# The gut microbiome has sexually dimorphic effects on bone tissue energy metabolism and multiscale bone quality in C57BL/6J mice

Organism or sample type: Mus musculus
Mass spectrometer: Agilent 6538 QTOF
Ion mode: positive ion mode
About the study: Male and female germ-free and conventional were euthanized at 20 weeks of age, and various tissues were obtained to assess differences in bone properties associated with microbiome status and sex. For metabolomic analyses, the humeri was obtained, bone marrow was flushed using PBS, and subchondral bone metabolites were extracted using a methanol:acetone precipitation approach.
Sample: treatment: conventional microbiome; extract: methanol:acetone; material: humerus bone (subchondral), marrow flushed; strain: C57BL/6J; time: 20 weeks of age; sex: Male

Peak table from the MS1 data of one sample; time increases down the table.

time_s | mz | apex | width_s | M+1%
923 | 420.832 | 9.3e2 | 11 | -
923 | 300.910 | 8.6e2 | 15 | -
924 | 138.097 | 6.5e3 | 23 | -
924 | 124.963 | 3.5e3 | 106 | -
924 | 158.946 | 1.1e3 | 19 | -
925 | 285.271 | 2.0e3 | 14 | -
925 | 114.951 | 1.8e3 | 56 | -
925 | 262.918 | 1.6e3 | 27 | -
925 | 111.943 | 1.5e3 | 14 | -
925 | 148.906 | 1.5e3 | 45 | -
925 | 276.886 | 1.2e3 | 11 | -
925 | 164.992 | 9.2e2 | 25 | -
925 | 121.086 | 9.0e2 | 10 | -
927 | 158.976 | 1.2e3 | 18 | -
928 | 102.937 | 1.9e3 | 11 | -
928 | 168.946 | 1.7e3 | 30 | -
928 | 381.291 | 1.4e3 | 78 | -
928 | 195.909 | 9.2e2 | 19 | -
929 | 141.953 | 2.3e3 | 41 | -
929 | 305.154 | 1.7e3 | 25 | -
929 | 168.951 | 1.4e3 | 20 | -
929 | 193.991 | 1.2e3 | 8 | -
929 | 295.188 | 1.1e3 | 65 | -
929 | 201.883 | 9.5e2 | 12 | -
931 | 231.905 | 1.8e3 | 34 | -
931 | 173.076 | 1.4e3 | 10 | -
932 | 126.062 | 1.2e3 | 29 | -
933 | 116.992 | 1.0e3 | 19 | -
935 | 110.941 | 2.1e3 | 101 | -
936 | 143.995 | 1.9e3 | 10 | -
936 | 142.945 | 1.1e3 | 14 | -
936 | 425.210 | 9.2e2 | 12 | -
938 | 220.932 | 2.1e3 | 25 | -
938 | 106.062 | 1.4e3 | 90 | -
939 | 105.940 | 2.8e3 | 10 | -
939 | 300.910 | 1.0e3 | 34 | -
940 | 146.077 | 1.4e3 | 20 | -
940 | 218.915 | 1.0e3 | 5 | -
940 | 197.910 | 8.6e2 | 14 | -
942 | 143.991 | 1.5e3 | 15 | -
